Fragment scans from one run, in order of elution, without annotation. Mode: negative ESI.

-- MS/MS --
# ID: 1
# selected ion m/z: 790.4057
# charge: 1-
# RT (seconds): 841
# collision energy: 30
peak_mz  height
408.301  999
87.476  960

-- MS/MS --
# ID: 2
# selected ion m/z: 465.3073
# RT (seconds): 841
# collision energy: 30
peak_mz  height
59.014  999
405.283  358
123.894  264
71.024  243

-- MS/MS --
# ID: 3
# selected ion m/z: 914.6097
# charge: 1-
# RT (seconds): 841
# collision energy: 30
peak_mz  height
141.017  999
104.912  84
191.980  76

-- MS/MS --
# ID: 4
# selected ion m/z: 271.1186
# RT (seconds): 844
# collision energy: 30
peak_mz  height
271.122  999
87.009  469
59.014  413
57.035  278
173.089  238
227.129  224
110.909  208

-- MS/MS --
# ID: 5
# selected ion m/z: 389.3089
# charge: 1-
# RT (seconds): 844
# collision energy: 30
peak_mz  height
59.014  999
87.009  70
57.035  54
223.110  49

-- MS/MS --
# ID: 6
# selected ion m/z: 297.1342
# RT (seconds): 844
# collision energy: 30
peak_mz  height
245.752  999

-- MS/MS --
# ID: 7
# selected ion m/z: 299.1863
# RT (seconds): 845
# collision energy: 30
peak_mz  height
59.014  999
299.189  602
113.061  429
255.164  378
150.953  251

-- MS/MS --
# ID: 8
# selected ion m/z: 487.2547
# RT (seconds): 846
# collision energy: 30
peak_mz  height
59.014  999
428.359  293
188.170  264
334.191  258
203.225  257

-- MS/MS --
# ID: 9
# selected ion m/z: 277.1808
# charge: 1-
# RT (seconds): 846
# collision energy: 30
peak_mz  height
277.182  999
59.014  643
217.109  399
87.150  357
84.550  330
52.503  325
134.720  319
174.393  297
107.479  291

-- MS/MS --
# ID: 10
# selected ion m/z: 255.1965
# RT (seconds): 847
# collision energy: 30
peak_mz  height
255.232  999
255.197  116
255.260  16
255.162  10
255.124  9

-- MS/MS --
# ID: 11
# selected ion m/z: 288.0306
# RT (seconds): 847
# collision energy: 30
peak_mz  height
59.014  999
227.974  122
203.973  99
185.963  57
228.980  34
51.907  18
66.002  15

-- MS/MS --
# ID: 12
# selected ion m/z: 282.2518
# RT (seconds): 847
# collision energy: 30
peak_mz  height
282.252  999
159.962  70
76.145  65
92.914  59

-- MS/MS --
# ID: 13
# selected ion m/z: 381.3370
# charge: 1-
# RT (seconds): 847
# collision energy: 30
peak_mz  height
226.680  999
234.117  989
197.503  954
57.693  928
280.557  836

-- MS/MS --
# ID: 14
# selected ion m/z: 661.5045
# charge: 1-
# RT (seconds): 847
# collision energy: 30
peak_mz  height
112.595  999
270.427  960
265.306  953
81.983  889
79.901  848

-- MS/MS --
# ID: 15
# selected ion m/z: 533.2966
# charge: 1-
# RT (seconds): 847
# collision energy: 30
peak_mz  height
59.014  999
97.066  726
472.546  532
460.348  480
508.486  477
183.780  473
472.032  466

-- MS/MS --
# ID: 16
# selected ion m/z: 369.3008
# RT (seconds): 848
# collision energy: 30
peak_mz  height
369.305  999
59.014  480
80.279  182
338.731  173
118.671  160

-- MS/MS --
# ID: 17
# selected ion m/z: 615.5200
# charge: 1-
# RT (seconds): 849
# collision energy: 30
peak_mz  height
543.735  999
230.268  995
296.989  978
215.199  904

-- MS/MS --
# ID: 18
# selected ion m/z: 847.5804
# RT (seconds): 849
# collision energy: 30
peak_mz  height
268.237  999
296.268  858
267.233  837
295.265  833
773.583  503
297.271  471
269.240  384
303.233  334
772.582  309
298.273  212
105.099  126
368.786  119
275.201  119
424.981  113

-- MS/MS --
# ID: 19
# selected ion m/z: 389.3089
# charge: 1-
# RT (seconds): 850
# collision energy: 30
peak_mz  height
59.014  999
87.009  52
115.533  42
63.373  40
67.095  35

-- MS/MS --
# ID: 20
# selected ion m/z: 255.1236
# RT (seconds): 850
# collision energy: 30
peak_mz  height
255.233  999
255.198  107
255.260  16
255.161  14
255.124  13
255.090  7

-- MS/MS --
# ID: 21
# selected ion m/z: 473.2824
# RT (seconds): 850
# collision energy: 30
peak_mz  height
473.283  999
59.014  269
87.009  114
80.919  56

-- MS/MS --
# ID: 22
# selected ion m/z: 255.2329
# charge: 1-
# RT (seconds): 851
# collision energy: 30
peak_mz  height
255.233  999
87.009  6

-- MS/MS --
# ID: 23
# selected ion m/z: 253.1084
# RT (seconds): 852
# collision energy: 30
peak_mz  height
209.154  999
80.897  265
56.016  194

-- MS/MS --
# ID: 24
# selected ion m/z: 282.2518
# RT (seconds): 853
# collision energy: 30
peak_mz  height
282.252  999
201.026  94
83.050  91
141.114  68

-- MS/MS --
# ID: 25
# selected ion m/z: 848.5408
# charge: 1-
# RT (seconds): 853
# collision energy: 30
peak_mz  height
303.233  999
283.264  362
766.542  174
259.244  91
480.309  87
303.275  67
304.237  60
140.012  59
96.960  55
387.153  43
95.072  35

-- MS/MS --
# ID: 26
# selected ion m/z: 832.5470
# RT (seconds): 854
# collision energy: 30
peak_mz  height
759.602  999
168.043  405
301.218  309
281.249  170
295.265  142
750.545  123
269.248  121
758.574  86
466.331  68
255.232  61
257.227  42
759.423  25
302.221  24
759.785  21

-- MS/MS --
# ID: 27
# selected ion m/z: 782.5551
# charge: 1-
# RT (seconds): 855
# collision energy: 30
peak_mz  height
288.292  999
241.218  341
782.564  190
710.516  168
610.891  145
625.214  121
136.119  103

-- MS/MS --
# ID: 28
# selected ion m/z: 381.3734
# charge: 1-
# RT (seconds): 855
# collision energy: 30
peak_mz  height
313.973  999
361.203  862
356.938  835

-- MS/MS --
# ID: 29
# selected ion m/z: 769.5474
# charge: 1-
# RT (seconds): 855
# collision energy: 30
peak_mz  height
281.249  999
267.233  169
295.264  169
282.253  116
279.234  83
506.324  65
283.264  59
281.210  44
308.269  36
488.318  36
609.606  27
308.347  27
93.004  26
307.270  26

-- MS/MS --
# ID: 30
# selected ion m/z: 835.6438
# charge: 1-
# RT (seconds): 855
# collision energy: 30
peak_mz  height
761.609  999
168.043  462
760.608  182
759.605  89
169.047  80
762.607  58
301.218  36
122.985  27
170.049  21
116.032  17
123.100  17
492.221  17
646.652  17
314.107  16

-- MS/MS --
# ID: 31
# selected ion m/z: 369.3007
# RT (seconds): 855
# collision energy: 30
peak_mz  height
369.298  999
99.009  340
55.897  276
59.014  262
201.782  255
137.158  232

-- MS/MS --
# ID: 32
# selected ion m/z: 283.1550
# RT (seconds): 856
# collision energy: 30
peak_mz  height
283.157  999
83.050  868

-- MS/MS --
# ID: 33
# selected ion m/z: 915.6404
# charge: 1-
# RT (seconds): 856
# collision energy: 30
peak_mz  height
141.017  999
759.601  344
168.044  72
281.251  59
688.526  56
175.894  38
104.095  37

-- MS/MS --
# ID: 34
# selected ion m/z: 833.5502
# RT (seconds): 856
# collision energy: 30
peak_mz  height
759.602  999
168.043  444
760.605  95
122.985  31
281.249  15
269.248  13

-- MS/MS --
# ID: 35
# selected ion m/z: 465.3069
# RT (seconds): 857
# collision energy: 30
peak_mz  height
59.014  999
405.291  311
256.209  241
201.124  221

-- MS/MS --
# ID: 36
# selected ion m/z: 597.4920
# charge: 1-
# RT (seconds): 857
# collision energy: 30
peak_mz  height
571.529  999
256.589  929
121.315  835
391.498  816
167.504  785

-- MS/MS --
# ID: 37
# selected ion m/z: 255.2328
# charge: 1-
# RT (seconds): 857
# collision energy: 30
peak_mz  height
255.232  999
87.009  7

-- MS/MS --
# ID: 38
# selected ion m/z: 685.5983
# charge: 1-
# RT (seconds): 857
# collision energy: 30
peak_mz  height
267.234  999
427.420  792
201.954  720

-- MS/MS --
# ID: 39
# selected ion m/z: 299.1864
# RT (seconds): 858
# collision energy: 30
peak_mz  height
59.014  999
299.189  869
87.009  480
199.862  331
217.003  318
187.821  312
275.263  297

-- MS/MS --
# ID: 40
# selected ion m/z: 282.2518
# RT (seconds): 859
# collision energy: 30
peak_mz  height
282.252  999
115.215  74
73.521  61
66.052  57

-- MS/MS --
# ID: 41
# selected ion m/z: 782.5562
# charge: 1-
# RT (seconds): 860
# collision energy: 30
peak_mz  height
288.292  999
306.253  528
295.266  489
296.269  412
241.218  343
782.566  339
305.247  245

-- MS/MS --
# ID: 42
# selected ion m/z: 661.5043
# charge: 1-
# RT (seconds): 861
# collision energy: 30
peak_mz  height
101.339  999
120.712  947
69.659  933
102.932  824
108.007  817
91.894  809
108.755  784

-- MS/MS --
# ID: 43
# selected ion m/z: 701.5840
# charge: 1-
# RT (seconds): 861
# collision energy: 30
peak_mz  height
640.666  999
75.667  989
79.072  955
146.748  931
112.682  905

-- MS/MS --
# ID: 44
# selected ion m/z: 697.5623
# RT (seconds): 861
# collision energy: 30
peak_mz  height
107.117  999
148.129  898
101.887  869
79.094  828

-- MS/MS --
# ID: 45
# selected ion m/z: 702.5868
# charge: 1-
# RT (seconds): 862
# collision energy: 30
peak_mz  height
381.779  999
326.961  900
311.517  884
234.798  826

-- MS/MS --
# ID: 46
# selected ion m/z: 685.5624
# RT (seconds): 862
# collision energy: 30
peak_mz  height
267.233  999
74.771  669
134.776  645
322.071  608
72.177  573

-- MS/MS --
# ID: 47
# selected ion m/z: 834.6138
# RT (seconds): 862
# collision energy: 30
peak_mz  height
760.605  999
168.043  510
759.602  205
281.249  109
282.252  96
761.609  80
269.248  68
270.252  56
169.048  38
122.986  30
283.257  27
271.256  17
305.250  14
295.265  10

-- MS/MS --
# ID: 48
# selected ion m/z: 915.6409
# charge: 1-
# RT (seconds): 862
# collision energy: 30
peak_mz  height
141.017  999
759.602  252
281.249  129
275.756  70

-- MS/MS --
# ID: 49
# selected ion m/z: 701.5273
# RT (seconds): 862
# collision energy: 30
peak_mz  height
271.035  999
267.236  916
114.129  909
163.899  874

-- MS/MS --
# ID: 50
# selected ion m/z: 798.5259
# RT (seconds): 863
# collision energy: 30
peak_mz  height
267.233  999
269.250  252
716.524  251
281.249  233
403.262  125
267.266  97
227.742  82
717.524  81
315.819  69
222.127  66
624.335  65

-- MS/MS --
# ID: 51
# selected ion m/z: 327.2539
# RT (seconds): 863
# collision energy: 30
peak_mz  height
327.256  999
59.014  496
309.245  309
97.065  197

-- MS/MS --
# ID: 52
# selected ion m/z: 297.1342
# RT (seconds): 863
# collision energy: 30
peak_mz  height
59.014  999
87.009  924
79.020  834
98.050  772

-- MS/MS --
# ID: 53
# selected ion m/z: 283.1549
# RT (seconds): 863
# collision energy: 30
peak_mz  height
283.157  999
99.045  730

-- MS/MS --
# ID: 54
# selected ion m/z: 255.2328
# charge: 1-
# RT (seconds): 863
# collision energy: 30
peak_mz  height
255.232  999
87.009  7

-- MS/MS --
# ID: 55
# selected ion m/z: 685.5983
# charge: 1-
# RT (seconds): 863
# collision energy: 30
peak_mz  height
239.202  999
151.117  343
421.234  332
113.036  311
285.351  290
145.910  285
341.283  274

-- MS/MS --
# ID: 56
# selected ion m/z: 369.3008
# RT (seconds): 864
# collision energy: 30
peak_mz  height
369.298  999
59.014  878
61.132  326
50.798  315
71.272  286
75.945  280

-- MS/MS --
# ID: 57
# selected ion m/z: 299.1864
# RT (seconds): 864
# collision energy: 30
peak_mz  height
299.189  999
59.014  993
87.009  683
217.003  412
261.111  306
113.061  270
140.002  264

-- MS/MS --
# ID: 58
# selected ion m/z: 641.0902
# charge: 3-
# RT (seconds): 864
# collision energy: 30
peak_mz  height
543.057  999
173.026  556
373.622  526
1789.423  515
1774.129  479
164.797  434

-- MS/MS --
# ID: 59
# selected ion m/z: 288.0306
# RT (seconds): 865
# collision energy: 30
peak_mz  height
59.014  999
227.973  141
203.973  119
185.963  45
228.981  42
113.925  19
53.942  18
149.077  12

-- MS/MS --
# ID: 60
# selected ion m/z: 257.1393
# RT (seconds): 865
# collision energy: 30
peak_mz  height
257.141  999
87.009  549
59.014  481
185.884  333
153.093  325
87.046  316

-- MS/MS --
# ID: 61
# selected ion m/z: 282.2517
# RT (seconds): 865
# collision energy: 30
peak_mz  height
282.252  999
149.478  78
130.133  76
256.955  73
187.485  68
56.333  67
270.501  63

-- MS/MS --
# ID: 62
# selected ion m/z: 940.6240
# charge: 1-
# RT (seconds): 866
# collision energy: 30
peak_mz  height
141.017  999
645.817  102
252.248  97
225.057  93

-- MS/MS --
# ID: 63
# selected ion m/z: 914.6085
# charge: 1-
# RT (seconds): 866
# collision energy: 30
peak_mz  height
141.017  999
120.185  102
396.093  102

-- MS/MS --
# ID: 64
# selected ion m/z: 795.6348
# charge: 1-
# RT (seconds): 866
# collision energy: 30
peak_mz  height
753.623  999
305.249  462
735.617  249
795.635  237
283.263  229
85.038  119
201.008  104
427.954  102
157.946  98

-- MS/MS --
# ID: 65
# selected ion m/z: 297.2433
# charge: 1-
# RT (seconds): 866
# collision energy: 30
peak_mz  height
297.243  999
297.281  158
297.047  77
297.207  52

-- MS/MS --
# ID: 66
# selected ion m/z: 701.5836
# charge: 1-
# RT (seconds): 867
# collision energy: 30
peak_mz  height
97.009  999
140.011  994
188.974  984
204.422  952
233.478  935
79.184  825

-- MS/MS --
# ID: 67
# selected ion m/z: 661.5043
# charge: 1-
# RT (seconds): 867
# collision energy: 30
peak_mz  height
369.939  999
81.819  988
314.498  983
351.853  898

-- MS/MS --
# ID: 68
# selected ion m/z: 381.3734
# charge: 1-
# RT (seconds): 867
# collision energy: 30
peak_mz  height
381.376  999
55.387  147
96.219  135
89.299  134
166.100  121

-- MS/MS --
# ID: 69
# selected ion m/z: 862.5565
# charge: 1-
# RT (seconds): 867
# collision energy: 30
peak_mz  height
305.249  999
295.267  518
780.555  353
389.225  122
303.233  86
229.043  86
369.177  83

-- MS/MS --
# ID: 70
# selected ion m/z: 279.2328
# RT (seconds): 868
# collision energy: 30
peak_mz  height
279.233  999
59.014  108
110.875  83
76.932  76
86.066  73

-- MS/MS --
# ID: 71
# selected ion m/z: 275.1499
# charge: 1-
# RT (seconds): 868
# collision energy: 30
peak_mz  height
275.152  999
59.014  895
143.072  430
64.281  320
108.254  309
66.582  308
75.600  302
75.528  293
78.573  282

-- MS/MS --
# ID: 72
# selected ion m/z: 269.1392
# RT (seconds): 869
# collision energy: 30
peak_mz  height
84.938  999

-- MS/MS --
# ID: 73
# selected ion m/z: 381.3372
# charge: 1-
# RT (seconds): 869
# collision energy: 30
peak_mz  height
381.333  999
100.858  160
100.070  155
203.957  143
115.153  140

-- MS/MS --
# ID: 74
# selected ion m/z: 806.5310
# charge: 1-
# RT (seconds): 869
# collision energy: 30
peak_mz  height
277.218  999
724.529  254
464.317  187
280.238  66
469.155  59
500.379  58
447.022  55
476.969  54
464.236  52
112.052  50

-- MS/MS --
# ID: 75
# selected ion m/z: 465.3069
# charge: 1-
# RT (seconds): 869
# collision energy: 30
peak_mz  height
59.014  999
61.988  185
317.781  162
325.096  149
350.881  148

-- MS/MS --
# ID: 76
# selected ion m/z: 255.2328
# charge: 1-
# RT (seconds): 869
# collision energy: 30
peak_mz  height
255.232  999
87.009  8

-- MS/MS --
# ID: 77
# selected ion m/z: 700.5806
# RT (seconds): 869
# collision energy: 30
peak_mz  height
140.012  999
241.979  860
93.101  818
125.050  744

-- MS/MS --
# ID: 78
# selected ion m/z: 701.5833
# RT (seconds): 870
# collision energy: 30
peak_mz  height
140.012  999
641.379  347
101.452  337
329.580  289
158.752  286

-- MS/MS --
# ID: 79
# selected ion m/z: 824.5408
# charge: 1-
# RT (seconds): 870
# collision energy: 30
peak_mz  height
279.233  999
283.264  332
742.537  244
280.236  69
480.310  53
140.012  37
743.538  23
196.038  23
283.301  20
281.249  17
191.215  16
273.730  14
279.202  13
374.183  12

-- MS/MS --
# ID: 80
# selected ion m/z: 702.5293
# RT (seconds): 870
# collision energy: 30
peak_mz  height
214.055  999
129.057  935
226.765  839

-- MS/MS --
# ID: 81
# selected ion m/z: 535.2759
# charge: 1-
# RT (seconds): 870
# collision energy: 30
peak_mz  height
59.014  999
97.066  652
57.035  428
99.045  421
203.154  415
207.237  391
410.311  374
420.421  357
420.340  355

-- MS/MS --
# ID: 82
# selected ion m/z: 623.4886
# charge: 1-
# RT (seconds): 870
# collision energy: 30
peak_mz  height
147.267  999
192.569  964
73.827  865

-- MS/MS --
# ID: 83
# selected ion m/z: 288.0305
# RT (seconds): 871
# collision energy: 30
peak_mz  height
59.014  999
227.973  140
203.973  115
185.964  45
228.981  39
228.001  20
73.029  18
229.985  15
124.960  15
266.868  15

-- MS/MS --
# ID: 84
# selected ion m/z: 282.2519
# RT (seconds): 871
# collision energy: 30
peak_mz  height
282.252  999
208.142  65
62.107  63
163.390  58

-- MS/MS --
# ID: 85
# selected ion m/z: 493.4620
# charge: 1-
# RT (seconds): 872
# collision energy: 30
peak_mz  height
493.467  999
59.014  318
61.988  289
185.183  139
65.086  130
115.131  120
81.922  115
159.018  113

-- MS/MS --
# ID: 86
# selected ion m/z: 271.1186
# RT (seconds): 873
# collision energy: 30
peak_mz  height
271.121  999
87.009  331
59.014  257
227.129  215

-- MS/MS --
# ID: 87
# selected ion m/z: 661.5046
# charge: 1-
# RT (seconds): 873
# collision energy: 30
peak_mz  height
653.627  999
323.106  979
210.262  968
71.838  894

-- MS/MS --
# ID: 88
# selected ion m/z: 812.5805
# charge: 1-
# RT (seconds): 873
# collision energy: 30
peak_mz  height
281.249  999
269.248  222
730.544  119
812.582  103
282.253  47
548.341  31
466.296  29
731.536  21
196.038  21
283.262  20
140.011  16
274.698  15
381.438  15

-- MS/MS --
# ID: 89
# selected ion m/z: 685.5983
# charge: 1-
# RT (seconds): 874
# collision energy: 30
peak_mz  height
239.202  999
150.067  589
262.277  580

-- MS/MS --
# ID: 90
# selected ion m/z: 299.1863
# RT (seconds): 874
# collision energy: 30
peak_mz  height
299.190  999
59.014  989
87.009  623
281.216  449
118.993  306

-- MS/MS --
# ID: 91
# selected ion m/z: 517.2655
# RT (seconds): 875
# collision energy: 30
peak_mz  height
59.014  999
113.061  707
239.815  530
97.066  508
75.084  458
69.101  393

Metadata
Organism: Caenorhabditis elegans
Mass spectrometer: Thermo Orbitrap ID-X Tribrid
This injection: method: negative mode lipidomics, C18; medium: NGM plates with OP50, 51 mM NaCl; genotype: osm-8(dr170) ptr-23(dr180) double mutant; time: day 1 adult; material: whole worms (day 1 adults); sample source: C.Elegans tissue
Title: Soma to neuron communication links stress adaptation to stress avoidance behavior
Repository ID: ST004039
